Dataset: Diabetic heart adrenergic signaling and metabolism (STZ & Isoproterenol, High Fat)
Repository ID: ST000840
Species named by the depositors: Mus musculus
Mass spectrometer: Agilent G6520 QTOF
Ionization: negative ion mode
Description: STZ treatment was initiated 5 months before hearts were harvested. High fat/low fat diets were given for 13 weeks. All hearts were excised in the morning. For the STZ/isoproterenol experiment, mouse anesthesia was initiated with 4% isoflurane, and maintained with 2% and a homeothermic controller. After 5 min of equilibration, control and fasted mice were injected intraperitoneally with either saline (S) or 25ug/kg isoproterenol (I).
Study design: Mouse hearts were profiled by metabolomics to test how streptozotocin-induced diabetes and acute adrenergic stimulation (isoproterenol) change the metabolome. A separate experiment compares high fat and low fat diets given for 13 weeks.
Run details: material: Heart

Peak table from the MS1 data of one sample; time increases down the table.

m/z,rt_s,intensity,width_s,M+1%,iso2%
235.003,1933,9.6e2,26,-,-
487.286,1933,7.4e2,11,-,-
407.159,1934,1.0e3,48,-,-
327.032,1934,1.0e3,11,-,-
292.895,1934,9.2e2,11,-,-
159.846,1936,1.1e3,41,-,-
1023.360,1936,7.9e2,63,-,-
120.039,1937,7.4e2,48,-,-
984.996,1937,7.3e2,22,-,-
330.976,1938,7.8e2,24,-,-
345.094,1938,7.5e2,4,-,-
248.975,1940,1.5e3,68,-,-
141.017,1940,9.2e2,13,-,-
364.892,1940,7.5e2,41,-,-
284.270,1940,6.9e2,56,-,-
330.921,1941,1.4e3,340,-,-
290.063,1941,7.6e2,32,-,-
389.309,1942,9.2e2,29,-,-
291.101,1942,7.2e2,7,-,-
214.916,1943,9.9e2,83,-,-
318.881,1946,7.8e2,15,-,-
292.892,1947,8.6e2,34,-,-
332.271,1948,1.3e3,18,-,-
422.232,1948,1.2e3,121,-,-
174.957,1948,1.0e3,76,-,-
265.150,1948,1.0e3,33,-,-
327.027,1948,8.0e2,12,-,-
193.055,1949,8.4e2,20,-,-
367.243,1950,1.0e3,28,36,-
396.862,1950,6.9e2,29,-,-
345.091,1951,1.1e3,18,-,-
209.070,1954,7.8e2,24,-,-
193.059,1955,7.7e2,10,-,-
693.973,1955,6.8e2,67,-,-
141.019,1956,8.8e2,11,-,-
157.124,1956,7.4e2,45,-,-
392.292,1957,1.2e3,117,-,-
259.923,1957,1.1e3,75,-,-
407.159,1957,7.8e2,12,-,-
188.941,1957,7.0e2,157,-,-
316.884,1958,1.0e3,43,-,-
314.906,1958,8.7e2,44,-,-
466.127,1958,7.0e2,18,-,-
249.039,1959,1.3e3,18,-,-
212.085,1959,7.2e2,17,-,-
335.901,1959,6.9e2,8,-,-
465.134,1960,1.4e3,53,-,-
274.884,1960,7.7e2,16,-,-
959.968,1961,1.2e3,6,-,-
291.101,1961,7.0e2,11,-,-
173.959,1963,1.1e3,62,-,-
265.149,1964,9.7e2,22,-,-
345.085,1964,8.2e2,9,-,-
292.894,1964,7.5e2,9,-,-
430.973,1965,9.3e2,19,-,-
234.922,1966,1.3e3,9,-,-
430.979,1966,8.2e2,20,-,-
256.240,1966,7.4e2,11,-,-
274.054,1967,1.1e3,60,-,-
392.295,1967,1.1e3,8,-,-
248.974,1968,1.4e3,10,-,-
465.131,1969,1.3e3,12,-,-
195.813,1969,9.3e2,11,-,-
292.891,1969,7.6e2,34,-,-
234.925,1970,1.3e3,8,-,-
1122.024,1971,7.1e2,27,-,-
407.160,1971,6.8e2,17,-,-
380.977,1972,7.7e2,30,-,-
260.920,1972,6.8e2,12,-,-
193.056,1974,9.5e2,28,-,-
209.069,1974,7.7e2,56,-,-
389.310,1975,9.1e2,33,-,-
198.956,1976,1.4e3,177,-,-
202.055,1976,7.3e2,85,-,-
339.034,1978,7.0e2,26,-,-
280.983,1978,6.9e2,19,-,-
466.128,1980,8.1e2,11,-,-
209.071,1980,7.6e2,20,-,-
693.979,1980,7.0e2,27,-,-
332.917,1980,6.9e2,19,-,-
234.924,1981,1.4e3,100,-,-
263.007,1981,1.3e3,25,-,-
345.089,1986,9.8e2,18,-,-
141.019,1986,8.0e2,11,-,-
132.869,1988,7.1e2,20,-,-
249.039,1989,1.5e3,32,-,-
193.055,1989,7.9e2,13,-,-
274.884,1990,7.1e2,14,-,-
316.881,1991,1.1e3,24,-,-
192.070,1991,8.8e2,22,-,-
253.023,1991,7.2e2,10,-,-
261.058,1991,7.1e2,54,-,-
274.057,1992,8.0e2,12,-,-
156.950,1993,1.0e3,16,-,-
209.073,1993,7.9e2,13,-,-
212.083,1993,7.2e2,27,-,-
444.136,1994,8.6e2,58,-,-
599.234,1995,1.4e3,170,-,-
984.994,1995,7.5e2,104,-,-
265.026,1998,6.9e2,12,-,-
